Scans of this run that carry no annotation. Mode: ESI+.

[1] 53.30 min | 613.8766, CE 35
strong (>30%): 237.153 295.318 309.220 354.970 356.277 429.732 493.409 495.205 524.059 554.471 596.408
medium (5-30%): 407.295

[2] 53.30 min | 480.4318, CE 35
strong (>30%): 182.885 251.258 320.322 335.204 348.306 420.213 425.959 436.317 445.212 451.343 462.304 463.319
medium (5-30%): 422.123 444.174

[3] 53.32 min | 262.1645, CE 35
strong (>30%): 226.944 243.991 244.997
medium (5-30%): 113.048 139.034 203.092 215.928 217.027 220.276 221.131 225.761 234.035 239.130 247.088

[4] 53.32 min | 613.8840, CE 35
strong (>30%): 311.278 330.251 395.304 479.809 484.254 519.221 553.375 568.167 581.432 596.535 602.627
medium (5-30%): 276.929 358.905 585.853

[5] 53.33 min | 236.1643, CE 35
strong (>30%): 166.002
medium (5-30%): 150.949
weak (<5%): 221.126

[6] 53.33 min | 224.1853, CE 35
strong (>30%): 183.964 207.120 208.119 208.980
medium (5-30%): 105.038 109.024 147.050 165.004 183.154 189.137 211.109
weak (<5%): 111.093 149.063 178.871

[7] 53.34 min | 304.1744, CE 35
strong (>30%): 286.218 287.007
medium (5-30%): 241.017 244.172 258.319 259.176 262.874 269.178
weak (<5%): 202.982 213.237

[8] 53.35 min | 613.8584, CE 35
strong (>30%): 505.215 592.070 596.103
medium (5-30%): 342.410 353.390 357.190 371.903 404.005 433.475 480.497 526.263 559.054 568.036 578.004

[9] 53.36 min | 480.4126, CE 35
strong (>30%): 462.175
medium (5-30%): 168.837 293.053 307.281 350.365 406.382 420.787 423.067 424.171 431.308 433.915 439.785 444.965 463.169

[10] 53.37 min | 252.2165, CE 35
strong (>30%): 207.085
medium (5-30%): 211.097 215.985 234.045
weak (<5%): 151.130 175.925 235.118

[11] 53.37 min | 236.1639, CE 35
strong (>30%): 166.082
medium (5-30%): 151.015
weak (<5%): 221.112

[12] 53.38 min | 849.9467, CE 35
strong (>30%): 507.198 655.948 786.076 823.064 832.651

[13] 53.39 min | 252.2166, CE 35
strong (>30%): 207.207
medium (5-30%): 164.209 181.957 206.139 210.932 234.075 234.989
weak (<5%): 117.855 151.138

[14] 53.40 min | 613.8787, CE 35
strong (>30%): 297.168 307.384 357.005 367.100 371.342 372.943 381.321 425.424 513.130 553.280 561.084 568.948 594.943 596.476

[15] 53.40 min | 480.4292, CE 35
strong (>30%): 424.060 462.458 471.656
medium (5-30%): 157.028 179.008 379.345 398.778 416.966 421.110 423.333 435.182 439.428 444.777 445.437

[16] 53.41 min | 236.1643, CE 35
strong (>30%): 166.014
medium (5-30%): 151.024
weak (<5%): 221.169

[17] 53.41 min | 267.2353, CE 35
strong (>30%): 209.080 249.071
medium (5-30%): 108.923 123.052 161.047 168.977 179.026 211.133 221.052 231.224 235.002 239.141 250.167 250.935

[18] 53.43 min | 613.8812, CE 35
strong (>30%): 222.264 308.727 358.198 511.266 551.442 552.334 586.770 595.543 596.736
medium (5-30%): 291.364 415.106 525.305 567.775 581.521

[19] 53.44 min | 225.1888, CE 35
strong (>30%): 184.006 207.026 208.125
medium (5-30%): 105.038 111.095 147.043 165.028 179.058 183.184 189.099 209.125
weak (<5%): 122.910 149.118 181.065

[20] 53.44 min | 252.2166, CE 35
strong (>30%): 207.137
medium (5-30%): 206.106 210.992 234.104 235.074
weak (<5%): 151.031 228.937

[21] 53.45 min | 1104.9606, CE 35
strong (>30%): 1060.523

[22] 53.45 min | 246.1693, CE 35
strong (>30%): 204.909 228.926
weak (<5%): 211.005 223.017

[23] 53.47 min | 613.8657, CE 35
strong (>30%): 221.936 309.258 339.346 354.990 448.356 502.264 550.032 553.355 570.075 577.372 578.078 594.972
medium (5-30%): 552.269 613.871

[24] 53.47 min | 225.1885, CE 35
strong (>30%): 183.937 207.017 208.042 209.068
medium (5-30%): 104.998 147.063 149.117 165.057 167.090 178.946 182.892 189.104 197.079
weak (<5%): 168.988

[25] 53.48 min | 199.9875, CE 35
strong (>30%): 158.909
medium (5-30%): 181.993
weak (<5%): 98.042 111.037 111.982 120.959 122.055 181.098

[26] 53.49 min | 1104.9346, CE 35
strong (>30%): 1018.757 1058.147 1059.164 1085.573

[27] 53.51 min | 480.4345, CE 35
strong (>30%): 461.908
medium (5-30%): 158.934 171.032 295.176 400.376 401.118 421.437 422.247 434.235 439.163 444.869 451.489 462.970 465.058

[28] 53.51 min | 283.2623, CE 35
strong (>30%): 247.233 265.169
medium (5-30%): 94.941 108.969 122.907 135.060 149.122 154.999 163.164 191.155 195.044 208.969 239.034 267.133

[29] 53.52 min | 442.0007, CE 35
strong (>30%): 269.021 285.086 295.169 309.063 353.257 381.176 423.236 424.246
medium (5-30%): 211.141 341.082 363.219 367.842 379.020 382.315

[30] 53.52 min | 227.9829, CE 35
strong (>30%): 186.913
medium (5-30%): 169.012 175.007 193.155 209.032 210.020 211.144
weak (<5%): 108.983 170.038 171.055

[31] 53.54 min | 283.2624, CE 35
strong (>30%): 247.273 265.246
medium (5-30%): 95.052 109.064 111.063 123.020 134.973 149.122 151.129 156.946 163.169 165.072 169.008 225.043

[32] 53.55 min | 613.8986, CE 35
strong (>30%): 483.656 495.728 514.438 539.430 553.312 567.929 578.130 585.839 594.022 596.428 597.342
medium (5-30%): 385.011 467.016 481.392

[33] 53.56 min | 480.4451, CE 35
strong (>30%): 198.050 393.132 444.892 462.341 463.363
medium (5-30%): 234.166 253.016 254.039 346.324 349.943 380.095 387.149 423.180 470.924

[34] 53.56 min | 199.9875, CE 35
strong (>30%): 158.879
medium (5-30%): 182.009
weak (<5%): 82.972 84.066 97.007 183.102

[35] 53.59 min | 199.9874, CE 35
strong (>30%): 158.850
weak (<5%): 181.067 182.109

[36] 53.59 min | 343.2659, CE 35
strong (>30%): 325.312
medium (5-30%): 307.201
weak (<5%): 255.147 297.287

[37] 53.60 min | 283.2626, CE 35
strong (>30%): 247.169 265.181
medium (5-30%): 92.953 95.047 109.031 120.988 135.026 149.133 168.984 191.170 209.138 212.994 266.965
weak (<5%): 155.128

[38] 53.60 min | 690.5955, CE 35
strong (>30%): 637.360 646.015 672.371 682.361
medium (5-30%): 492.358

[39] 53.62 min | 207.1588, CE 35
strong (>30%): 132.979 145.030 151.013
medium (5-30%): 89.006 189.147

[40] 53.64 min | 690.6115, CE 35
strong (>30%): 528.282 566.289 618.807 643.801 647.429 661.793 671.603 673.517
medium (5-30%): 281.279 299.189 432.465 553.637 655.059

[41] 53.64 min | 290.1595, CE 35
strong (>30%): 227.155 272.310 272.996
medium (5-30%): 169.155 172.179 202.124 213.187 240.802 244.236 249.082 255.121 259.200 271.128
weak (<5%): 218.094

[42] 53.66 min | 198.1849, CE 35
strong (>30%): 81.026 82.988 92.976 95.037 97.028 99.961 106.913 111.057 121.007 180.042
medium (5-30%): 78.942 114.027 125.051 127.988

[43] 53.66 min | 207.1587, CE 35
strong (>30%): 133.055 145.064 151.077
medium (5-30%): 89.010
weak (<5%): 189.154

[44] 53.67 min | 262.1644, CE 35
strong (>30%): 206.204 216.204 220.979 244.093 244.965
medium (5-30%): 99.046 122.110 171.168 185.000 199.137 203.073 206.882 217.024 239.115

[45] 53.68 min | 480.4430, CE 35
strong (>30%): 372.037 379.325 392.757 424.825 445.055 462.232
medium (5-30%): 345.138 377.456 394.795 444.359 452.442 462.906 465.213 472.172

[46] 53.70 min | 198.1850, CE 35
strong (>30%): 68.936 80.961 82.929 92.970 95.042 99.960 107.027 111.046 114.038 121.032 128.021
medium (5-30%): 72.018 125.051 180.086

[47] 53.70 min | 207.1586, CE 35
strong (>30%): 133.082 145.039 151.018
medium (5-30%): 89.005 189.135

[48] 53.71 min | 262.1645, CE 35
strong (>30%): 226.269 226.940 243.986 244.813
medium (5-30%): 171.179 172.049 184.928 202.082 206.069 209.247 217.972 219.139 234.265 247.163

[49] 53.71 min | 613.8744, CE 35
strong (>30%): 320.110 357.128 367.302 369.417 429.327 499.391 510.484 543.109 577.741 596.094
medium (5-30%): 360.144 441.345 511.392 555.412

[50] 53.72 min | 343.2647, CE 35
strong (>30%): 325.250
medium (5-30%): 307.230

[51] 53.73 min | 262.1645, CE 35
strong (>30%): 221.142 226.740 243.995 245.021
medium (5-30%): 92.955 98.899 116.046 185.190 191.055 203.043 206.053 209.158 215.814 219.042

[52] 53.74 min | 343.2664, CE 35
strong (>30%): 325.250
weak (<5%): 255.091 307.073

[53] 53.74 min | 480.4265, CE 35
strong (>30%): 462.239 462.994
medium (5-30%): 195.827 320.916 366.251 384.999 392.327 417.257 420.178 422.313 423.294 426.873 453.279 470.981

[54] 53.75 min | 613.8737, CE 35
strong (>30%): 323.258 595.338
medium (5-30%): 277.191 308.279 356.654 455.454 463.449 485.292 509.976 536.696 570.693 578.025 596.236 597.853

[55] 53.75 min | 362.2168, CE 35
strong (>30%): 344.196 345.104
medium (5-30%): 141.131 186.219 208.019 276.198 281.184 299.089 308.338 313.198 316.215 318.925 327.234 343.195

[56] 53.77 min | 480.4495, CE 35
strong (>30%): 215.952 462.458 463.196
medium (5-30%): 148.963 197.843 209.968 307.072 399.194 422.720 434.007 435.508 438.685 443.782 461.484

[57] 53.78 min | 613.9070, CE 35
strong (>30%): 490.497 561.722 570.168 577.992 593.197 596.147
medium (5-30%): 356.943 523.864 525.367

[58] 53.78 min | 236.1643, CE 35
strong (>30%): 165.990
medium (5-30%): 151.075
weak (<5%): 221.130

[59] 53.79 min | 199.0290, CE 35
strong (>30%): 68.886 81.001 83.002 94.949 96.915 106.975 111.061 121.085 157.809 181.191
medium (5-30%): 92.998 114.031 128.098 135.024

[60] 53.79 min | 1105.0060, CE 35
strong (>30%): 1090.565

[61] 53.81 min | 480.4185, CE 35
strong (>30%): 444.427 461.881 463.157
medium (5-30%): 281.339 287.356 340.370 392.308 393.028 395.338 399.413 408.078 445.477 452.348 464.044

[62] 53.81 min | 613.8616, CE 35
strong (>30%): 396.963 553.416 595.344
medium (5-30%): 179.991 311.384 316.364 346.352 407.108 425.180 467.425 513.801 528.202 573.174 578.576

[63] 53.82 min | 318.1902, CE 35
strong (>30%): 269.077 283.196 300.043 301.023
medium (5-30%): 136.154 154.982 254.990 272.847 286.723 289.877 294.911 297.982
weak (<5%): 223.031 237.044

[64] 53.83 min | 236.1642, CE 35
strong (>30%): 165.986
medium (5-30%): 151.016
weak (<5%): 221.041

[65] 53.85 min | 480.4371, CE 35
strong (>30%): 421.062 435.334 462.252 463.141
medium (5-30%): 281.309 284.149 328.966 337.034 340.832 349.217 366.060 417.039 433.994 453.428

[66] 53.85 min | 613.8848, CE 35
strong (>30%): 486.246 539.298 568.195 595.221 597.570
medium (5-30%): 328.188 370.458 453.451 462.774 500.277 525.484 577.308 577.997 606.990

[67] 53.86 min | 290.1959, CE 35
strong (>30%): 273.074
medium (5-30%): 127.154 169.044 184.921 226.991 246.950 248.949 255.034 272.167
weak (<5%): 231.057 241.018 248.199 254.201 258.898

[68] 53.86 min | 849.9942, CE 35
strong (>30%): 700.534 832.035

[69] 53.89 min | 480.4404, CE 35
strong (>30%): 406.919 462.365 463.422
medium (5-30%): 229.263 236.150 309.305 334.953 359.059 367.175 393.415 423.088 430.923 438.913 444.492

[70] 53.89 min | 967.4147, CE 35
strong (>30%): 945.675

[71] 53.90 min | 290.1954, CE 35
strong (>30%): 273.134
medium (5-30%): 169.180 227.129 241.029 246.149 249.205 254.994
weak (<5%): 108.121 113.019 217.813 232.073 270.153

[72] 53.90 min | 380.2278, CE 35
strong (>30%): 333.933 344.409 362.243 363.309
medium (5-30%): 112.891 123.018 138.868 279.193 296.121 321.225 322.129 339.237 357.183 364.834

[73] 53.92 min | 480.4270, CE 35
strong (>30%): 423.310 433.873 435.212 462.080 463.046
medium (5-30%): 227.254 362.949 381.138 419.508 421.188 422.482 427.186 444.195 452.213

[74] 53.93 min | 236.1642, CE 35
strong (>30%): 166.013
medium (5-30%): 151.008
weak (<5%): 221.231

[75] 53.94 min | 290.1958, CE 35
strong (>30%): 273.124
medium (5-30%): 168.990 184.838 226.933 243.909 247.225 248.197 248.971 254.268 255.042
weak (<5%): 226.005 245.085 266.845 275.152

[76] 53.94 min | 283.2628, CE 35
strong (>30%): 94.910 247.200 265.211
medium (5-30%): 92.897 109.071 111.048 120.904 135.045 149.124 163.091 177.224 225.140 241.176 267.113

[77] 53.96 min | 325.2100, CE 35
strong (>30%): 268.150 269.166
medium (5-30%): 267.072 307.196

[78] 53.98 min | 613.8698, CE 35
strong (>30%): 498.959 525.571
medium (5-30%): 352.079 353.069 394.343 401.223 413.454 523.209 539.540 545.489 555.735 569.786 593.616 595.905

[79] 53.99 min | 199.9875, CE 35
strong (>30%): 158.871
weak (<5%): 98.090 182.116

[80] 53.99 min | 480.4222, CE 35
strong (>30%): 423.054 462.243 463.146
medium (5-30%): 251.309 275.955 293.036 317.392 343.168 364.410 376.288 439.258 439.920 451.757 478.896

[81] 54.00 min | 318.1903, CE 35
strong (>30%): 269.114 283.049 300.336 301.090
medium (5-30%): 96.987 123.039 169.094 219.225 240.883 254.192 262.249 272.077 276.902 286.918

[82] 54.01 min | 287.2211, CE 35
strong (>30%): 269.067
medium (5-30%): 175.028 179.110 187.008 189.189 212.897 214.949 223.040 224.980 227.239 229.171 246.223 255.206 270.012

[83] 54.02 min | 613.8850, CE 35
strong (>30%): 351.160 429.656 483.039 498.066 555.279 595.376 596.303
medium (5-30%): 299.180 354.004 393.188 481.391 512.320 550.073

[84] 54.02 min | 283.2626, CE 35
strong (>30%): 247.229 265.245
medium (5-30%): 95.045 109.072 120.955 123.005 135.028 149.115 165.096 177.124 190.903 209.010 237.077 267.135

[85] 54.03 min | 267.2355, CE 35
strong (>30%): 209.026 249.131
medium (5-30%): 96.895 149.109 151.057 169.063 193.028 207.214 211.119 231.059 234.907 239.177 250.121 251.092

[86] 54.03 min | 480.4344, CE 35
strong (>30%): 349.002 399.042 438.981 443.983 461.859 462.830
medium (5-30%): 265.155 286.214 345.179 381.115 393.478 422.990 445.052 448.733

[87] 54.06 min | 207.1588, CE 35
strong (>30%): 132.943 151.035
medium (5-30%): 88.949 145.055 189.100

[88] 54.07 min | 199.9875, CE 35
strong (>30%): 158.906

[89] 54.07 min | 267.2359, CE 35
strong (>30%): 209.063 249.212
medium (5-30%): 97.025 110.860 123.016 150.917 169.057 179.176 185.020 192.924 221.169 226.022 231.240 234.891

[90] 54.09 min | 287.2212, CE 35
strong (>30%): 174.948 269.187
medium (5-30%): 173.109 185.033 187.036 203.144 213.185 222.980 225.005 226.974 241.010 243.086 246.001 278.006

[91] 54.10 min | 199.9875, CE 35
strong (>30%): 158.952

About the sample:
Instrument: LTQ-FT (Thermo Fisher Scientific)
Sample: blank injection
Dataset: LC-MS analysis of parsley
